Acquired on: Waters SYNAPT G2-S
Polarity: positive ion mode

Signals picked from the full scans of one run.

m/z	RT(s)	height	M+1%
841.664	41	4.9e3	66
803.648	41	4.1e3	50
859.708	41	3.5e3	40
827.648	41	3.5e3	61
813.632	41	3.0e3	56
883.711	41	2.7e3	-
156.064	41	2.5e3	-
957.677	41	2.5e3	81
853.661	41	2.3e3	56
441.296	41	2.1e3	-
423.162	41	2.1e3	-
423.198	41	2.0e3	-
279.049	41	2.0e3	-
985.707	41	1.9e3	72
1001.687	41	1.8e3	-
898.730	41	1.8e3	-
375.098	41	1.7e3	-
611.353	41	1.7e3	-
863.634	41	1.7e3	-
839.648	41	1.6e3	-
445.291	41	1.6e3	-
379.171	41	1.5e3	-
401.264	41	1.4e3	-
799.613	41	1.4e3	-
635.413	41	1.4e3	-
1027.646	41	1.3e3	-
654.600	41	1.3e3	-
743.432	41	1.2e3	-
721.355	41	1.1e3	-
283.051	43	8.4e3	-
843.678	43	7.7e3	49
815.647	43	5.8e3	55
159.008	43	5.8e3	-
817.662	43	5.6e3	34
857.693	43	5.1e3	47
845.693	43	4.9e3	50
869.694	43	4.8e3	57
855.679	43	4.0e3	64
137.045	43	3.7e3	-
801.633	43	3.6e3	57
294.040	43	3.3e3	-
789.632	43	3.1e3	50
273.059	43	3.1e3	-
143.041	43	3.0e3	-
278.045	43	2.8e3	-
267.077	43	2.6e3	-
891.663	43	2.6e3	44
437.205	43	2.5e3	-
485.300	43	2.5e3	-
999.685	43	2.5e3	-
885.723	43	2.5e3	-
701.406	43	2.4e3	64
787.617	43	2.4e3	-
913.467	43	2.3e3	-
114.893	43	2.3e3	-
159.019	43	2.3e3	-
1001.205	43	2.1e3	93
1057.696	43	2.1e3	-
116.986	43	2.1e3	-
705.501	43	2.1e3	-
143.030	43	2.1e3	-
164.128	43	2.0e3	-
177.018	43	2.0e3	-
1001.519	43	2.0e3	-
809.534	43	2.0e3	-
1089.571	43	1.9e3	-
877.650	43	1.8e3	-
781.389	43	1.8e3	-
881.696	43	1.8e3	-
579.350	43	1.8e3	-
161.041	43	1.8e3	-
765.507	43	1.8e3	-
919.702	43	1.7e3	-
431.095	43	1.7e3	-
1075.223	43	1.6e3	95
585.355	43	1.6e3	-
366.066	43	1.6e3	-
737.364	43	1.5e3	-
256.961	43	1.5e3	-
577.369	43	1.5e3	-
405.224	43	1.5e3	-
499.106	43	1.4e3	-
501.353	43	1.4e3	-
343.074	43	1.3e3	-
1105.581	43	1.3e3	-
853.563	43	1.3e3	-
499.152	43	1.3e3	-
261.129	43	1.2e3	-
605.402	43	1.2e3	-
200.107	44	9.1e3	-
831.677	44	4.8e3	-
409.280	44	3.5e3	-
116.107	44	3.3e3	-
754.213	44	3.3e3	-
194.117	44	3.3e3	-
196.133	44	2.5e3	-
927.185	44	2.3e3	89
1189.775	44	2.1e3	56
825.415	44	2.1e3	-
545.380	44	1.9e3	-
389.094	44	1.6e3	-
775.616	44	1.5e3	-
985.638	44	1.5e3	-
463.264	44	1.5e3	-
1146.753	44	1.4e3	-
897.588	44	1.4e3	-
417.125	44	1.2e3	-
973.504	44	1.2e3	-
794.541	44	1.2e3	-
1017.529	44	1.2e3	-
286.971	44	1.2e3	-
154.098	45	8.5e3	-
925.618	45	2.3e3	59
239.117	45	2.1e3	-
192.139	45	2.0e3	-
837.567	45	1.9e3	-
270.169	45	1.8e3	-
677.458	45	1.8e3	-
943.696	45	1.8e3	-
521.307	45	1.6e3	-
372.346	45	1.5e3	-
260.055	45	1.4e3	-
459.271	45	1.4e3	-
884.716	45	1.3e3	-
356.944	45	1.3e3	-
971.727	45	1.3e3	-
335.109	45	1.1e3	-
1117.718	45	1.1e3	-
324.059	46	8.7e3	-
328.248	46	6.4e3	-
342.263	46	5.1e3	-
563.148	46	3.9e3	-
285.987	46	3.7e3	-
197.129	46	3.5e3	-
1014.670	46	3.1e3	-
195.077	46	3.1e3	-
370.294	46	2.9e3	-
402.407	46	2.6e3	-
567.327	46	2.2e3	-
392.279	46	2.1e3	-
281.992	46	2.1e3	-
881.592	46	2.1e3	-
215.103	46	2.0e3	-
144.081	46	2.0e3	-
192.102	46	1.9e3	-
753.473	46	1.8e3	-
489.316	46	1.8e3	-
379.135	46	1.7e3	-
345.904	46	1.7e3	-
693.338	46	1.7e3	-
587.179	46	1.6e3	-
735.514	46	1.5e3	-
405.310	46	1.5e3	-
189.017	46	1.4e3	-
589.407	46	1.4e3	-
400.377	46	1.4e3	-
344.278	46	1.3e3	-
853.433	46	1.3e3	-
958.496	46	1.2e3	-
1073.688	46	1.2e3	-
349.074	46	1.1e3	-
190.086	47	8.1e3	-
316.247	47	6.3e3	-
234.135	47	5.2e3	-
368.279	47	4.4e3	-
176.071	47	2.8e3	-
340.247	47	2.4e3	-
327.380	47	2.0e3	-
272.923	47	1.9e3	-
332.904	47	1.8e3	-
1029.664	47	1.7e3	-
638.569	47	1.7e3	-
693.457	47	1.6e3	-
649.313	47	1.4e3	-
150.091	47	1.3e3	-
180.103	47	1.1e3	-
202.086	47	1.1e3	-
478.320	47	9.1e2	-
152.107	48	8.3e3	-
400.105	48	3.5e3	-
258.113	48	3.1e3	-
178.123	48	2.8e3	-
318.161	48	2.5e3	-
460.477	48	2.2e3	-
262.026	48	1.6e3	-
142.061	48	1.5e3	-
523.598	48	1.5e3	-
208.133	48	1.3e3	-
400.340	48	1.2e3	-
370.431	48	1.2e3	-
1002.522	48	1.0e3	-
257.113	49	8.2e3	-
260.029	49	5.1e3	-
779.146	49	1.4e3	-
835.237	49	1.3e3	-
370.959	49	1.3e3	-
1100.237	49	1.2e3	-
982.271	49	1.2e3	-
682.630	49	1.1e3	-
985.696	49	1.1e3	-
327.077	49	1.1e3	-
393.151	49	9.8e2	-
732.540	49	9.8e2	-
217.015	50	1.4e3	-
333.040	50	1.2e3	-
882.598	50	1.1e3	-
332.941	50	9.3e2	-
289.046	51	7.1e3	-
291.045	51	3.1e3	-
152.022	51	2.1e3	-
1081.260	51	1.9e3	-
638.605	51	1.7e3	-
188.107	51	1.4e3	-
418.143	51	1.2e3	-
332.930	51	1.2e3	-
787.457	51	1.2e3	-
366.290	51	9.9e2	-
333.022	51	9.4e2	-
1029.533	51	9.4e2	-
1161.744	51	9.2e2	-
198.053	52	1.5e3	-
160.076	52	1.3e3	-
332.964	52	1.3e3	-
268.104	52	1.2e3	-
318.279	52	1.0e3	-
374.377	52	7.5e2	-
753.220	53	1.6e3	-
929.474	53	1.0e3	-
366.408	53	8.1e2	-
196.057	53	8.0e2	-
136.048	54	8.8e3	-
808.242	54	6.5e3	-
396.162	54	1.9e3	-
1015.669	54	1.7e3	-
352.188	54	1.3e3	-
172.133	54	1.2e3	-
716.434	54	8.5e2	-
664.585	54	7.2e2	-
338.232	55	7.4e3	19
1173.340	55	1.3e3	-
870.443	55	1.1e3	-
357.954	55	1.0e3	-
332.879	55	1.0e3	-
309.278	55	1.0e3	-
760.459	55	9.1e2	-
303.028	55	8.5e2	-
150.128	56	3.8e3	-
1082.263	56	1.4e3	-
332.996	56	1.0e3	-
680.615	56	9.3e2	-
184.113	56	8.7e2	-
325.091	56	8.2e2	-
957.744	56	7.2e2	-
339.004	56	6.3e2	-
301.048	57	1.3e3	-
897.457	57	1.3e3	-
332.867	57	1.1e3	-
336.216	58	5.5e3	26
1172.338	58	1.7e3	-
320.148	58	1.3e3	-
142.087	59	7.8e3	-
212.034	59	3.5e3	-
1017.692	59	1.1e3	-
985.510	59	1.0e3	-
885.449	59	9.1e2	-
238.129	59	8.5e2	-
287.970	59	8.0e2	-
332.182	60	2.0e3	-
115.063	60	1.5e3	-
265.072	60	1.5e3	-
222.020	60	1.4e3	-
333.034	60	1.1e3	-
325.093	60	1.1e3	-
869.558	60	8.7e2	-
811.512	60	8.7e2	-
126.067	61	1.6e3	-
265.961	61	1.5e3	-
331.071	61	1.5e3	-
249.109	61	1.3e3	-
148.112	61	9.4e2	-
761.388	61	7.8e2	-
348.156	63	4.7e3	-
293.959	63	4.4e3	-
289.083	63	1.9e3	-
388.040	63	9.3e2	-
678.465	63	7.3e2	-
296.064	64	3.5e3	-
280.096	64	2.2e3	-
1000.689	64	1.6e3	-
1102.729	64	1.6e3	-
285.100	64	1.4e3	-
251.127	65	2.7e3	-
184.079	65	1.8e3	-
386.288	65	1.2e3	-
165.139	65	1.2e3	-
1177.620	65	1.1e3	-
478.319	65	1.1e3	-
149.046	66	4.0e3	-
445.028	66	2.5e3	-
327.094	66	2.2e3	-
331.906	66	1.7e3	-
891.665	66	1.4e3	-
176.107	66	1.2e3	-
356.242	67	4.6e3	-
163.042	67	4.3e3	-
226.082	67	3.3e3	-
721.487	67	2.6e3	-
190.061	67	2.6e3	-
181.053	67	2.5e3	-
384.273	67	1.8e3	-
419.049	67	1.5e3	-
853.558	67	1.3e3	-
429.054	67	1.1e3	-
265.083	67	1.1e3	-
138.091	68	7.2e3	-
308.183	68	5.4e3	23
381.250	68	4.3e3	34
256.979	68	4.2e3	-
248.063	68	3.8e3	-
407.072	68	3.0e3	-
112.050	68	2.3e3	-
842.666	68	2.0e3	-
187.058	68	1.7e3	-
546.944	68	1.6e3	-
1045.540	68	1.4e3	-
349.075	68	1.4e3	-
1029.658	68	1.3e3	-
387.867	68	1.2e3	-
423.198	68	9.5e2	-
293.146	69	9.4e3	-
334.111	69	9.3e3	24
136.112	69	4.2e3	-
331.102	69	3.1e3	-
135.044	69	2.8e3	-
208.071	69	2.3e3	-
859.707	69	2.1e3	-
254.138	69	1.9e3	-
348.079	69	1.8e3	-
867.679	69	1.8e3	-
313.935	69	1.5e3	-
234.134	69	1.3e3	-
919.697	69	1.2e3	-
637.389	69	1.2e3	-
403.842	69	1.1e3	-
930.718	69	1.1e3	-
329.064	69	1.0e3	-
707.124	69	9.9e2	-
190.050	70	9.0e3	-
199.097	70	7.6e3	-
185.071	70	2.9e3	-
844.679	70	2.6e3	-
326.037	70	2.0e3	-
558.062	70	1.9e3	-
178.068	70	1.5e3	-
1001.682	70	1.4e3	-
363.992	70	1.4e3	-
877.649	70	1.4e3	-
356.067	70	1.3e3	-
1190.776	70	1.3e3	-
391.097	70	1.2e3	-
292.154	70	1.1e3	-
274.200	71	7.5e3	19
504.979	71	4.3e3	-
293.073	71	4.3e3	-
324.156	71	2.8e3	-
162.055	71	2.7e3	-
218.042	71	1.8e3	-
846.694	71	1.6e3	-
504.104	71	1.4e3	-
182.117	71	1.2e3	-
255.998	72	8.3e3	-
121.028	72	7.8e3	-
473.011	72	7.2e3	-
257.975	72	6.4e3	-
271.092	72	5.7e3	-
558.042	72	4.9e3	-
139.050	72	3.8e3	-
224.029	72	3.0e3	-
574.036	72	2.7e3	-
885.723	72	1.9e3	-
789.632	72	1.7e3	-
321.043	72	1.7e3	-
813.633	72	1.6e3	82
340.069	72	1.6e3	-
437.312	72	1.6e3	-
832.680	72	1.6e3	-
701.406	72	1.4e3	-
485.300	72	1.4e3	-
475.010	72	1.4e3	-
899.739	72	1.2e3	-
661.463	72	1.2e3	-
457.016	73	9.1e3	24
118.065	73	7.7e3	-
227.127	73	5.2e3	-
542.068	73	4.0e3	26
446.995	73	3.6e3	-
160.076	73	2.9e3	-
329.909	73	2.7e3	-
441.041	73	2.3e3	-
283.131	73	2.2e3	-
